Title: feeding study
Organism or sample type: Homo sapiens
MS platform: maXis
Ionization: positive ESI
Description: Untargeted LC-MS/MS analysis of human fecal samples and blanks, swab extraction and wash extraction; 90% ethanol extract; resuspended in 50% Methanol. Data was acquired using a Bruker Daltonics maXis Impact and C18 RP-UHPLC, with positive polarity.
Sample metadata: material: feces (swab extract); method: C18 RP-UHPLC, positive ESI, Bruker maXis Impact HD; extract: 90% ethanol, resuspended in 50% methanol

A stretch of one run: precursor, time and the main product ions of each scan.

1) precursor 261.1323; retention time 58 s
95.079 | 3; 107.084 | 3; 109.063 | 5; 125.060 | 2; 131.002 | 18; 132.100 | 2; 149.011 | 4; 163.039 | 2; 163.112 | 2; 169.088 | 4; 187.025 | 3; 203.106 | 2; 259.118 | 6; 261.131 | 100

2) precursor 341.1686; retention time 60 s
84.081 | 24; 95.060 | 6; 105.033 | 6; 111.045 | 10; 121.065 | 7; 121.084 | 5; 129.100 | 7; 139.074 | 8; 154.962 | 5; 165.051 | 5; 172.987 | 5; 176.071 | 8; 181.083 | 8; 183.099 | 100; 184.102 | 5; 188.073 | 5; 209.081 | 6; 259.145 | 13; 277.156 | 33

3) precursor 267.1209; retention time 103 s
67.054 | 10; 103.055 | 12; 105.072 | 8; 109.064 | 13; 119.085 | 7; 120.080 | 100; 121.061 | 6; 121.085 | 12; 123.081 | 9; 125.058 | 6; 131.002 | 6; 137.056 | 7; 141.004 | 6; 143.083 | 6; 147.117 | 8; 149.012 | 21; 157.106 | 5; 177.008 | 9; 203.105 | 6; 209.079 | 24; 245.053 | 5; 265.164 | 12; 267.120 | 17

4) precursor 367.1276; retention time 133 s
100.990 | 5; 111.080 | 3; 137.014 | 5; 145.017 | 16; 157.015 | 3; 163.028 | 21; 181.042 | 14; 181.082 | 5; 189.042 | 43; 190.042 | 4; 191.067 | 5; 195.103 | 4; 205.040 | 3; 207.054 | 53; 208.055 | 6; 215.062 | 6; 225.065 | 7; 233.069 | 72; 234.073 | 5; 251.081 | 61; 252.083 | 5; 259.086 | 15; 274.061 | 3; 277.096 | 80; 278.102 | 9; 295.104 | 4; 307.159 | 4; 321.120 | 100; 322.125 | 15; 365.149 | 3

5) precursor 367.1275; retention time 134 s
95.088 | 2; 100.989 | 3; 118.999 | 5; 123.080 | 2; 131.000 | 3; 139.005 | 2; 145.017 | 21; 157.016 | 3; 163.028 | 32; 171.037 | 5; 181.040 | 5; 185.043 | 3; 187.028 | 2; 189.044 | 43; 190.047 | 4; 197.052 | 3; 207.011 | 2; 207.054 | 46; 208.059 | 4; 215.057 | 5; 225.064 | 3; 233.070 | 70; 234.072 | 6; 235.070 | 2; 251.080 | 44; 259.080 | 5; 275.082 | 2; 277.096 | 100; 278.098 | 16; 295.108 | 7; 321.122 | 93; 322.133 | 5; 323.119 | 3; 365.192 | 3

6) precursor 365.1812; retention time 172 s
102.055 | 6; 131.001 | 13; 138.091 | 10; 149.014 | 7; 162.093 | 6; 181.083 | 7; 208.108 | 6; 209.081 | 6; 226.146 | 10; 251.129 | 13; 347.167 | 100; 348.175 | 10; 365.182 | 66

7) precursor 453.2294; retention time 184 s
110.073 | 4; 157.138 | 4; 197.077 | 3; 207.038 | 3; 209.079 | 4; 211.092 | 4; 233.084 | 5; 253.144 | 4; 253.184 | 3; 267.118 | 11; 279.119 | 3; 312.157 | 3; 453.229 | 100

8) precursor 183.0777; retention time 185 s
70.981 | 2; 82.980 | 7; 91.022 | 2; 95.050 | 3; 97.968 | 2; 98.976 | 17; 100.991 | 79; 104.032 | 8; 109.107 | 2; 112.993 | 5; 113.963 | 7; 115.007 | 4; 116.985 | 5; 117.040 | 7; 119.002 | 43; 123.081 | 9; 124.991 | 11; 125.020 | 3; 126.044 | 27; 133.015 | 4; 135.050 | 3; 137.013 | 12; 139.052 | 30; 143.002 | 20; 145.018 | 100; 146.022 | 3; 151.030 | 3; 157.013 | 4; 161.011 | 8; 161.065 | 19; 163.028 | 83; 177.044 | 3; 179.019 | 2; 181.039 | 26

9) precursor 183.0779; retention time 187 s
70.980 | 3; 82.019 | 4; 82.980 | 6; 91.023 | 4; 95.026 | 3; 98.977 | 14; 100.992 | 71; 104.032 | 5; 112.993 | 8; 113.036 | 10; 115.007 | 5; 116.987 | 5; 117.040 | 10; 119.002 | 44; 122.039 | 4; 123.081 | 9; 124.990 | 14; 126.044 | 18; 130.047 | 3; 133.017 | 3; 135.050 | 6; 137.013 | 19; 139.052 | 29; 143.002 | 25; 145.018 | 100; 146.021 | 4; 148.058 | 5; 155.023 | 3; 157.019 | 4; 161.014 | 8; 161.064 | 31; 163.028 | 98; 164.032 | 3; 177.043 | 4; 181.040 | 36; 183.076 | 5

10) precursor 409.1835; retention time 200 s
110.075 | 1; 136.076 | 1; 163.029 | 1; 181.041 | 1; 189.047 | 1; 193.064 | 1; 207.054 | 2; 233.071 | 4; 234.076 | 1; 251.081 | 2; 259.087 | 1; 277.098 | 3; 303.109 | 1; 321.127 | 2; 361.226 | 2; 365.149 | 2; 407.188 | 2; 409.184 | 100

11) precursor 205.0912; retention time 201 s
82.981 | 3; 98.977 | 8; 100.028 | 3; 100.991 | 64; 101.995 | 3; 104.031 | 3; 112.990 | 4; 113.037 | 10; 115.009 | 3; 117.038 | 12; 119.002 | 29; 122.042 | 4; 124.992 | 9; 126.044 | 22; 133.015 | 4; 135.050 | 4; 137.013 | 10; 139.052 | 42; 143.002 | 14; 145.018 | 100; 146.022 | 5; 148.057 | 10; 152.059 | 4; 159.033 | 3; 161.012 | 8; 161.065 | 40; 163.028 | 87; 164.032 | 2; 165.031 | 2; 167.021 | 3; 181.039 | 29; 183.077 | 13; 187.029 | 4; 189.044 | 51; 190.046 | 3; 205.092 | 3

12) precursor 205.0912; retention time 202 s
82.983 | 3; 91.022 | 4; 98.976 | 6; 100.029 | 5; 100.992 | 72; 104.032 | 5; 112.030 | 2; 112.993 | 2; 113.036 | 10; 117.039 | 7; 119.002 | 35; 122.041 | 3; 124.991 | 8; 126.044 | 22; 133.017 | 3; 135.050 | 4; 137.011 | 15; 139.052 | 38; 143.001 | 13; 145.018 | 100; 146.020 | 5; 146.993 | 3; 148.058 | 14; 159.032 | 3; 161.013 | 8; 161.065 | 47; 162.069 | 3; 163.028 | 91; 164.033 | 4; 179.023 | 7; 181.039 | 33; 183.079 | 13; 187.027 | 6; 189.044 | 63; 190.042 | 4; 205.092 | 6

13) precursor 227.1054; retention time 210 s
100.029 | 3; 100.992 | 58; 105.070 | 3; 113.036 | 9; 117.039 | 8; 119.002 | 27; 121.031 | 3; 123.081 | 5; 124.992 | 6; 126.045 | 18; 133.018 | 3; 135.050 | 6; 137.015 | 9; 139.052 | 38; 143.003 | 12; 145.018 | 100; 146.021 | 6; 148.058 | 10; 152.059 | 5; 155.028 | 3; 161.013 | 8; 161.066 | 60; 163.029 | 95; 174.074 | 5; 181.040 | 33; 183.078 | 27; 189.045 | 86; 190.047 | 4; 193.038 | 4; 205.038 | 3; 205.092 | 24; 207.055 | 67; 208.059 | 6; 215.060 | 3; 225.066 | 10; 227.105 | 12

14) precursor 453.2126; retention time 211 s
102.059 | 1; 120.081 | 1; 129.104 | 1; 156.081 | 1; 210.119 | 1; 251.123 | 1; 265.105 | 1; 267.123 | 1; 283.113 | 1; 335.152 | 1; 393.212 | 7; 394.213 | 2; 451.217 | 30; 453.213 | 100

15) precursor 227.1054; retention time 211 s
95.089 | 5; 98.976 | 6; 100.993 | 54; 105.073 | 5; 107.089 | 5; 113.036 | 9; 119.002 | 22; 121.036 | 5; 122.042 | 9; 123.082 | 10; 124.993 | 12; 126.045 | 8; 131.006 | 6; 135.048 | 5; 139.053 | 36; 143.003 | 14; 145.019 | 100; 148.056 | 12; 152.060 | 8; 153.055 | 5; 161.012 | 11; 161.066 | 59; 163.029 | 96; 174.073 | 8; 177.044 | 6; 179.020 | 7; 181.040 | 43; 183.078 | 38; 187.027 | 10; 189.045 | 87; 190.050 | 8; 205.038 | 7; 205.092 | 27; 207.053 | 98; 225.067 | 9; 227.106 | 22

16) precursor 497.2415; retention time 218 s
110.073 | 1; 156.078 | 1; 251.131 | 1; 253.144 | 1; 437.236 | 1; 452.279 | 1; 480.274 | 1; 495.248 | 5; 497.240 | 100

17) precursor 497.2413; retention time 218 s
110.072 | 2; 120.083 | 1; 124.078 | 1; 156.080 | 3; 164.073 | 1; 180.104 | 1; 200.149 | 1; 209.077 | 1; 251.125 | 1; 253.110 | 1; 253.142 | 1; 267.122 | 1; 437.242 | 9; 438.242 | 2; 452.281 | 6; 453.278 | 1; 454.296 | 1; 480.280 | 1; 481.269 | 1; 495.247 | 32; 497.242 | 100

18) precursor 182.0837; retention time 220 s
77.041 | 7; 90.949 | 7; 91.056 | 16; 93.070 | 10; 94.065 | 5; 95.087 | 5; 108.084 | 8; 115.006 | 6; 123.082 | 39; 136.077 | 100; 140.961 | 6; 164.073 | 7

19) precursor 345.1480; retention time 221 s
82.067 | 7; 84.085 | 12; 86.098 | 27; 108.059 | 7; 109.066 | 10; 110.074 | 9; 120.083 | 7; 123.042 | 17; 137.061 | 7; 145.020 | 8; 146.060 | 17; 148.084 | 7; 163.031 | 11; 165.055 | 8; 174.072 | 7; 181.041 | 8; 185.169 | 13; 189.046 | 15; 196.080 | 6; 197.082 | 10; 199.112 | 7; 204.067 | 44; 205.048 | 9; 206.045 | 9; 207.055 | 37; 230.162 | 8; 233.073 | 11; 239.113 | 8; 251.086 | 8; 271.113 | 11; 277.097 | 9; 291.161 | 8; 301.146 | 8; 323.157 | 15; 343.224 | 12; 345.148 | 100

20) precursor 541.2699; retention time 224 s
295.121 | 1; 539.275 | 6; 541.270 | 100

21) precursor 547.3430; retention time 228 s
87.047 | 5; 89.062 | 73; 90.066 | 4; 131.073 | 6; 133.089 | 100; 134.092 | 8; 175.100 | 4; 177.116 | 33; 178.120 | 2; 221.143 | 4

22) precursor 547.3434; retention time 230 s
87.047 | 11; 89.062 | 86; 90.066 | 3; 131.074 | 5; 133.089 | 100; 134.092 | 9; 175.101 | 4; 177.116 | 25; 178.120 | 3; 221.144 | 6; 267.164 | 3

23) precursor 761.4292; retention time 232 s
213.119 | 1; 263.138 | 1; 297.102 | 1; 303.140 | 1; 355.183 | 1; 369.159 | 1; 427.203 | 1; 443.195 | 1; 605.326 | 1; 620.825 | 1; 759.410 | 4; 761.430 | 100

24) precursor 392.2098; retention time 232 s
86.099 | 30; 89.062 | 32; 107.091 | 36; 110.074 | 74; 111.047 | 37; 113.058 | 23; 116.075 | 24; 120.083 | 100; 121.099 | 27; 124.080 | 35; 133.091 | 36; 137.064 | 25; 137.098 | 34; 149.023 | 26; 156.081 | 46; 180.104 | 34; 181.074 | 23; 195.066 | 25; 197.131 | 25; 201.129 | 51; 207.107 | 29; 208.097 | 25; 237.047 | 24; 255.119 | 43; 265.152 | 31; 270.130 | 33; 271.135 | 32; 277.105 | 31; 323.151 | 30; 331.177 | 41; 333.193 | 24; 349.178 | 24; 373.205 | 27; 375.229 | 25; 390.226 | 40

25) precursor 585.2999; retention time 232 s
86.098 | 6; 110.074 | 5; 120.084 | 7; 123.044 | 7; 136.077 | 5; 156.082 | 5; 166.092 | 6; 180.111 | 6; 182.087 | 6; 197.083 | 5; 209.083 | 12; 223.096 | 6; 227.174 | 5; 229.158 | 7; 235.114 | 5; 263.139 | 7; 267.127 | 9; 267.162 | 84; 268.164 | 17; 269.138 | 8; 279.126 | 8; 283.161 | 5; 285.137 | 6; 295.161 | 6; 308.172 | 5; 311.155 | 5; 323.153 | 9; 329.164 | 8; 339.149 | 11; 341.162 | 28; 342.170 | 6; 343.170 | 6; 525.296 | 9; 582.316 | 5; 583.307 | 59; 585.301 | 100

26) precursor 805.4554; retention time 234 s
166.090 | 1; 283.131 | 1; 291.185 | 1; 299.150 | 1; 313.126 | 1; 479.230 | 1; 613.338 | 1; 696.326 | 1; 803.442 | 24; 805.457 | 100

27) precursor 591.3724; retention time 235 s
87.046 | 9; 89.062 | 65; 90.065 | 3; 129.106 | 2; 131.074 | 6; 133.089 | 100; 134.093 | 10; 164.075 | 2; 175.100 | 5; 177.116 | 29; 178.120 | 3; 180.106 | 3; 215.144 | 2; 221.143 | 2; 267.161 | 4; 329.160 | 6; 345.160 | 2; 363.131 | 3

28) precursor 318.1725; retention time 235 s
124.077 | 9; 134.101 | 8; 136.081 | 12; 146.065 | 7; 150.096 | 10; 162.093 | 9; 164.076 | 8; 180.107 | 6; 182.088 | 6; 188.074 | 6; 188.112 | 6; 190.091 | 9; 202.129 | 14; 213.107 | 12; 217.103 | 10; 227.124 | 20; 228.130 | 15; 231.118 | 29; 241.139 | 11; 242.147 | 13; 244.122 | 6; 245.137 | 8; 246.143 | 100; 247.149 | 42; 248.150 | 7; 252.204 | 13; 255.155 | 8; 256.140 | 16; 257.172 | 84; 258.174 | 19; 270.212 | 13; 273.170 | 6; 283.153 | 19; 286.138 | 9; 301.162 | 56; 302.162 | 7

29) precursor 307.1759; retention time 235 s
109.067 | 2; 120.083 | 2; 122.063 | 4; 123.071 | 3; 124.079 | 6; 126.095 | 9; 136.079 | 69; 137.082 | 7; 138.095 | 55; 139.098 | 3; 152.074 | 10; 164.075 | 100; 165.078 | 6; 166.091 | 4; 182.086 | 4; 305.166 | 5

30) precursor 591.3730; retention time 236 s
86.099 | 10; 87.048 | 6; 89.062 | 67; 129.108 | 6; 131.069 | 7; 133.089 | 100; 134.109 | 6; 136.077 | 6; 137.059 | 7; 155.112 | 9; 177.117 | 29; 180.107 | 15; 182.088 | 6; 197.081 | 6; 209.082 | 11; 211.082 | 8; 215.145 | 10; 216.148 | 6; 221.145 | 9; 247.133 | 7; 253.147 | 7; 257.170 | 7; 265.146 | 9; 283.122 | 11; 286.142 | 6; 295.160 | 6; 303.150 | 7; 307.159 | 13; 319.170 | 10; 323.149 | 9; 329.165 | 22; 334.144 | 6; 341.123 | 6; 341.164 | 6; 347.163 | 12; 589.270 | 9

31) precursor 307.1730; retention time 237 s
86.099 | 4; 96.083 | 10; 97.065 | 5; 106.068 | 6; 109.067 | 5; 110.071 | 9; 111.083 | 5; 120.083 | 5; 122.064 | 6; 124.079 | 46; 125.083 | 7; 136.079 | 92; 137.080 | 6; 138.095 | 63; 145.107 | 6; 152.071 | 7; 164.075 | 100; 165.077 | 8; 165.099 | 5; 166.090 | 26; 167.091 | 5; 174.073 | 6; 175.033 | 5; 180.105 | 14; 181.109 | 7; 220.174 | 4; 233.118 | 6; 235.100 | 5; 243.121 | 8; 247.101 | 5; 249.118 | 14; 251.092 | 14; 251.130 | 9; 289.148 | 6; 291.178 | 6; 305.164 | 9

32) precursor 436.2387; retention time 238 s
110.073 | 6; 124.081 | 5; 131.089 | 5; 145.018 | 7; 151.098 | 5; 153.051 | 5; 157.022 | 6; 164.074 | 6; 166.091 | 12; 180.102 | 6; 189.048 | 5; 194.122 | 8; 208.102 | 6; 221.084 | 5; 221.121 | 5; 222.122 | 9; 223.096 | 6; 229.072 | 5; 237.118 | 5; 239.131 | 6; 240.086 | 5; 246.118 | 5; 253.094 | 5; 265.106 | 6; 267.127 | 10; 277.111 | 6; 297.124 | 6; 305.162 | 5; 306.079 | 6; 316.152 | 18; 347.191 | 6; 393.219 | 10; 433.231 | 30; 433.283 | 7; 433.730 | 14; 436.239 | 100

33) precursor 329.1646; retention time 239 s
73.032 | 10; 84.083 | 16; 86.101 | 10; 89.062 | 100; 97.067 | 11; 110.074 | 12; 111.048 | 10; 123.046 | 12; 123.082 | 10; 124.077 | 11; 125.097 | 13; 131.007 | 10; 133.090 | 62; 136.088 | 11; 140.069 | 9; 141.091 | 13; 144.083 | 11; 149.042 | 13; 164.079 | 9; 171.035 | 12; 177.117 | 27; 177.143 | 16; 180.114 | 11; 181.089 | 14; 181.110 | 12; 183.067 | 34; 197.083 | 16; 203.067 | 10; 217.105 | 12; 220.102 | 14; 229.076 | 15; 229.132 | 10; 255.125 | 27; 259.161 | 16; 327.185 | 10; 329.164 | 17

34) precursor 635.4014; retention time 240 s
86.100 | 5; 87.047 | 6; 89.063 | 69; 123.046 | 5; 124.079 | 5; 133.089 | 100; 134.094 | 6; 164.076 | 4; 166.089 | 6; 175.101 | 6; 177.117 | 32; 180.109 | 6; 221.141 | 6; 227.110 | 4; 229.164 | 5; 297.134 | 6; 311.149 | 13; 312.158 | 10; 313.136 | 9; 313.162 | 6; 329.131 | 4; 329.160 | 6; 337.127 | 11; 338.141 | 8; 339.146 | 18; 359.168 | 4; 383.177 | 4; 443.206 | 5; 445.194 | 5; 452.229 | 28; 453.235 | 6; 478.209 | 9; 479.218 | 8; 593.309 | 4; 619.292 | 16; 633.373 | 4

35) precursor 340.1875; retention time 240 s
105.038 | 15; 111.046 | 16; 122.063 | 14; 123.045 | 17; 124.079 | 14; 125.087 | 25; 129.106 | 18; 130.084 | 14; 133.091 | 18; 136.081 | 45; 137.086 | 19; 155.093 | 17; 156.079 | 13; 157.020 | 17; 158.088 | 13; 159.099 | 17; 163.077 | 17; 164.075 | 68; 165.078 | 27; 181.087 | 20; 183.069 | 47; 191.077 | 14; 201.130 | 14; 205.091 | 16; 209.084 | 100; 211.103 | 19; 227.115 | 14; 230.091 | 15; 237.114 | 15; 245.079 | 19; 251.094 | 15; 265.116 | 23; 277.102 | 15; 279.124 | 16; 315.667 | 27; 340.187 | 22

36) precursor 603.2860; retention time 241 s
123.045 | 2; 180.108 | 3; 197.082 | 3; 209.083 | 3; 227.065 | 30; 245.077 | 47; 246.081 | 7; 255.130 | 2; 263.088 | 58; 264.090 | 6; 281.100 | 4; 287.116 | 2; 329.162 | 4; 341.166 | 3; 357.159 | 3; 415.176 | 100; 416.179 | 18; 417.180 | 3; 433.188 | 5

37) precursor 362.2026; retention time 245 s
110.074 | 23; 123.043 | 23; 124.078 | 45; 135.085 | 18; 138.094 | 21; 141.097 | 18; 147.096 | 25; 155.084 | 21; 159.121 | 20; 166.092 | 31; 169.085 | 40; 170.066 | 100; 177.094 | 18; 180.109 | 21; 181.043 | 24; 198.120 | 19; 206.118 | 19; 211.112 | 17; 239.123 | 18; 271.124 | 18; 284.148 | 19; 301.160 | 23; 302.202 | 18; 314.250 | 19; 360.177 | 25; 362.205 | 58

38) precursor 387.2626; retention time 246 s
84.084 | 80; 85.088 | 7; 126.059 | 4; 137.102 | 4; 165.058 | 5; 166.092 | 4; 178.126 | 6; 180.108 | 9; 194.125 | 19; 197.085 | 5; 205.139 | 16; 210.101 | 4; 222.120 | 13; 222.156 | 17; 227.071 | 5; 236.175 | 4; 240.167 | 10; 255.129 | 6; 258.179 | 11; 274.171 | 6; 278.220 | 39; 279.225 | 9; 280.226 | 4; 288.206 | 12; 289.165 | 4; 294.216 | 10; 296.229 | 10; 305.233 | 19; 306.225 | 9; 323.243 | 100; 324.245 | 21; 325.248 | 5; 341.255 | 86; 342.261 | 17; 349.220 | 4; 387.263 | 31

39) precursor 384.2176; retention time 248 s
84.086 | 11; 86.101 | 5; 89.064 | 8; 99.049 | 5; 107.053 | 6; 120.051 | 5; 123.047 | 5; 123.083 | 7; 124.081 | 7; 133.091 | 12; 134.103 | 7; 139.010 | 6; 169.094 | 5; 178.125 | 5; 180.108 | 21; 183.042 | 5; 194.125 | 7; 197.086 | 8; 207.060 | 7; 209.089 | 7; 234.079 | 5; 239.125 | 6; 255.129 | 9; 257.139 | 14; 259.142 | 9; 260.136 | 17; 269.159 | 5; 274.122 | 5; 288.132 | 5; 293.191 | 6; 341.258 | 8; 381.257 | 13; 381.707 | 19; 382.217 | 11; 382.266 | 17; 384.217 | 100

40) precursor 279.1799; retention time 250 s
86.101 | 6; 93.075 | 6; 97.070 | 9; 103.059 | 11; 105.039 | 38; 120.085 | 100; 121.088 | 13; 139.011 | 6; 163.039 | 7; 165.025 | 6; 167.090 | 5; 183.039 | 5; 185.132 | 6; 197.017 | 5; 221.133 | 6
